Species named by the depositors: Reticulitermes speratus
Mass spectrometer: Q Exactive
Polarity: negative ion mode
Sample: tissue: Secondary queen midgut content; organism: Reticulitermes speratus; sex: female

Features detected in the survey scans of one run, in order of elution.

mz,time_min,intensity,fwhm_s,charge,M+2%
933.4644,35.48,9.3e4,15,1,-
904.5121,35.48,8.2e4,15,-,-
742.5371,35.52,2.0e7,12,1,13
810.5250,35.52,1.5e6,14,1,12
826.4985,35.52,1.0e6,14,1,19
872.4947,35.52,2.9e5,15,1,-
840.5112,35.52,1.7e5,15,1,-
888.4681,35.52,1.7e5,14,1,48
842.4624,35.52,1.5e5,12,1,-
805.5337,35.52,1.3e5,12,1,-
887.4682,35.52,1.2e5,14,-,-
816.4701,35.52,1.1e5,15,1,27
910.4599,35.52,1.0e5,17,1,-
876.5164,35.52,5.2e4,9,-,-
396.9906,35.52,5.1e4,236,-,-
956.4563,35.52,4.9e4,17,1,-
862.4946,35.52,4.3e4,14,-,-
894.4865,35.56,2.1e5,17,1,18
878.5118,35.56,1.5e5,17,1,-
596.5248,35.56,1.2e5,20,1,-
800.4961,35.56,9.4e4,15,1,32
584.5247,35.59,8.3e4,13,1,-
940.4812,35.59,8.2e4,17,-,-
1017.4283,35.59,5.4e4,19,-,-
962.4731,35.59,5.3e4,19,-,-
856.5193,35.59,4.5e4,21,1,-
581.5247,35.63,1.1e5,13,1,-
685.5645,35.66,4.9e4,41,1,-
626.5354,35.69,3.6e5,12,1,9
766.5380,35.69,1.9e5,12,1,-
616.5067,35.69,8.9e4,15,1,42
643.5254,35.69,4.5e4,10,-,-
726.5431,35.69,4.2e4,13,1,-
849.5844,35.77,2.4e5,11,1,14
819.5933,35.80,1.3e5,13,-,-
801.6114,35.80,1.3e5,15,1,13
608.5247,35.80,4.8e4,9,-,-
730.5383,35.88,3.6e5,14,1,11
700.5273,36.01,6.0e4,10,-,-
643.5264,36.01,4.6e4,12,1,-
626.5358,36.04,3.8e5,12,1,-
616.5069,36.04,1.1e5,10,1,30
580.5297,36.04,4.2e4,10,-,-
310.9312,36.11,6.4e4,421,-,-
288.9362,36.11,4.3e4,301,-,-
471.8358,36.11,4.2e4,512,-,-
366.9050,36.14,4.4e4,20,-,-
439.4148,36.21,4.1e4,10,-,-
807.5950,36.24,4.4e4,12,-,-
455.8620,36.24,4.1e4,439,-,-
730.5385,36.27,3.2e5,10,1,13
697.5646,36.27,7.5e4,18,1,-
715.5750,36.31,6.5e4,47,-,-
608.5252,36.34,1.5e5,22,1,-
700.5281,36.37,5.8e4,16,1,-
378.9178,36.44,4.1e4,72,-,-
756.5543,36.50,4.6e4,17,1,-
806.5904,36.53,9.6e4,20,1,18
462.8790,36.56,4.2e4,70,-,-
726.5434,36.60,9.3e4,12,-,-
803.6269,36.63,6.9e4,18,1,-
610.5405,36.66,2.2e5,14,-,-
600.5118,36.66,4.5e4,14,1,-
750.5433,36.70,1.7e5,10,1,-
640.5513,36.70,8.0e4,14,1,-
816.6118,36.70,6.4e4,14,1,-
832.6055,36.80,2.5e6,12,1,14
900.5930,36.80,3.2e5,10,1,15
916.5668,36.80,2.7e5,10,1,19
984.5531,36.80,9.6e4,10,1,-
822.5771,36.80,9.3e4,14,1,51
962.5627,36.80,5.5e4,8,1,-
968.5816,36.80,5.0e4,14,1,-
849.5960,36.80,5.0e4,12,1,-
726.5430,36.90,1.7e6,11,1,-
794.5306,36.90,1.7e5,13,1,-
810.5039,36.90,1.5e5,13,1,-
878.4907,36.90,4.9e4,13,1,-
744.5535,36.94,3.7e5,13,-,-
752.5587,36.98,2.1e5,11,1,-
718.5376,37.02,4.2e4,10,1,-
500.7832,37.08,6.4e4,14,-,-
796.5456,37.14,1.4e5,10,1,-
699.5798,37.14,1.3e5,21,1,10
627.5308,37.14,7.2e4,8,1,-
820.6054,37.14,5.9e4,10,1,-
728.5589,37.18,1.1e6,12,1,13
610.5405,37.18,3.6e5,21,1,11
600.5121,37.18,8.5e4,10,-,-
844.4789,37.22,8.9e4,11,-,-
912.4757,37.22,8.9e4,14,1,-
818.4853,37.22,6.1e4,11,-,-
889.4836,37.22,4.9e4,13,-,-
652.5513,37.22,4.8e4,13,-,-
807.5489,37.22,4.8e4,13,-,-
942.4977,37.22,4.5e4,13,-,-
744.5534,37.25,5.7e6,11,1,12
812.5421,37.25,5.6e5,13,1,11
828.5148,37.25,4.3e5,14,1,16
896.5026,37.25,1.3e5,14,1,23
880.5282,37.25,9.4e4,13,-,-
874.5102,37.25,9.2e4,13,1,-
802.5122,37.25,6.2e4,14,1,-
842.5248,37.25,6.0e4,11,-,-
890.4838,37.25,5.5e4,6,-,-
479.1661,37.29,4.5e4,232,-,-
249.0666,37.29,4.3e4,268,-,-
770.5697,37.36,5.7e4,10,1,-
242.9433,37.49,1.5e5,606,1,-
707.5273,37.55,6.4e4,12,1,-
478.8528,37.65,5.5e4,405,-,-
609.5568,37.78,1.6e5,14,1,12
758.5698,37.78,1.6e5,14,1,11
654.5673,37.78,1.1e5,16,1,11
624.5567,37.78,5.2e4,22,1,60
770.5696,37.81,1.1e5,10,1,12
636.5560,37.88,4.6e4,11,1,-
654.5675,38.06,1.1e5,11,1,-
394.8915,38.16,8.2e4,350,-,-
758.5695,38.16,5.2e4,12,1,-
636.5567,38.20,1.6e5,12,1,10
728.5589,38.26,1.1e6,10,1,-
796.5462,38.26,1.1e5,10,1,-
812.5205,38.26,9.4e4,10,1,-
880.5075,38.26,4.2e4,8,-,-
248.9602,38.33,6.2e4,646,-,-
730.5748,38.50,2.5e5,12,1,15
638.5719,38.66,1.2e5,11,1,-
860.6380,38.69,4.4e4,14,1,-
683.5270,38.72,6.6e4,10,1,-
754.5747,38.75,8.9e4,10,1,-
638.5719,38.95,2.6e5,10,1,-
709.5422,38.95,1.9e5,12,1,14
628.5433,38.95,4.8e4,12,-,-
708.5464,38.95,4.4e4,10,-,-
756.5900,38.98,4.1e5,8,1,13
824.5777,38.98,4.1e4,10,-,-
772.5850,39.02,1.1e5,12,1,-
789.6242,39.19,4.5e4,10,1,-
637.5880,39.64,9.6e4,14,1,-
348.8954,39.70,8.0e4,585,-,-
332.9217,39.73,5.6e4,645,-,-
758.6058,40.12,1.2e5,14,1,11
326.9045,40.32,7.3e4,592,-,-
711.5586,40.41,4.2e4,11,1,-
469.7801,40.79,4.1e4,24,-,-
500.7839,41.06,9.0e4,11,-,-
557.8324,41.06,4.8e4,7,-,-
299.9186,41.29,9.2e4,9,-,-
383.8801,41.29,8.7e4,7,-,-
315.8926,41.29,7.7e4,7,1,-
557.8328,41.29,6.3e4,7,-,-
367.9065,41.29,6.3e4,7,-,-
469.7801,41.29,5.8e4,7,-,-
361.8892,41.29,5.1e4,7,-,-
399.8536,41.29,4.5e4,7,1,-
500.7839,41.29,4.3e4,11,-,-
335.8908,41.33,4.3e4,876,-,-
410.8655,41.61,7.9e4,561,1,-
432.8562,41.67,4.2e4,595,-,-
296.8820,41.75,4.1e4,729,-,-
320.8858,41.89,4.3e4,19,-,-
364.8690,42.19,5.4e4,628,-,-
264.9343,42.54,9.8e4,715,-,-
280.9082,42.54,8.4e4,707,-,-
307.8558,44.54,6.7e4,7,-,-
336.8583,44.54,4.8e4,11,-,-
426.8388,44.54,4.6e4,377,-,-
469.7800,46.09,6.6e4,17,-,-
557.8326,46.19,8.4e4,19,-,-
500.7837,46.19,7.5e4,23,1,30
761.5961,46.57,1.2e5,10,1,24
336.8584,47.55,6.9e4,9,1,37
336.8583,47.72,1.0e5,7,-,-
335.8616,47.72,4.1e4,7,-,-
348.9839,47.82,4.1e4,421,-,-
391.0311,48.12,5.9e4,804,-,-
336.8583,49.21,3.8e5,7,1,19
307.8556,49.21,2.6e5,8,-,-
335.8614,49.21,8.7e4,7,-,-
320.8859,49.21,8.5e4,8,-,-
340.8351,49.21,7.8e4,7,-,-
349.8668,49.21,6.3e4,7,-,-
350.9103,49.21,6.1e4,10,-,-
342.8778,49.21,5.8e4,726,-,-
488.8069,49.21,5.4e4,8,-,-
453.7858,49.21,5.2e4,7,-,-
326.8295,49.21,4.9e4,10,-,-
521.7725,49.21,4.9e4,9,-,-
404.8458,49.21,4.5e4,7,-,-
358.8511,49.21,4.3e4,8,-,-
334.8634,49.21,4.3e4,7,-,-
424.7967,49.21,4.2e4,10,-,-
274.8899,49.21,4.1e4,7,-,-
336.8584,49.47,1.4e5,8,-,-
336.8584,49.80,2.0e5,9,-,-
338.8582,49.80,6.4e4,9,-,-
482.7882,49.80,6.1e4,7,1,44
488.8071,49.80,4.1e4,9,-,-
307.8557,49.82,2.0e5,13,-,-
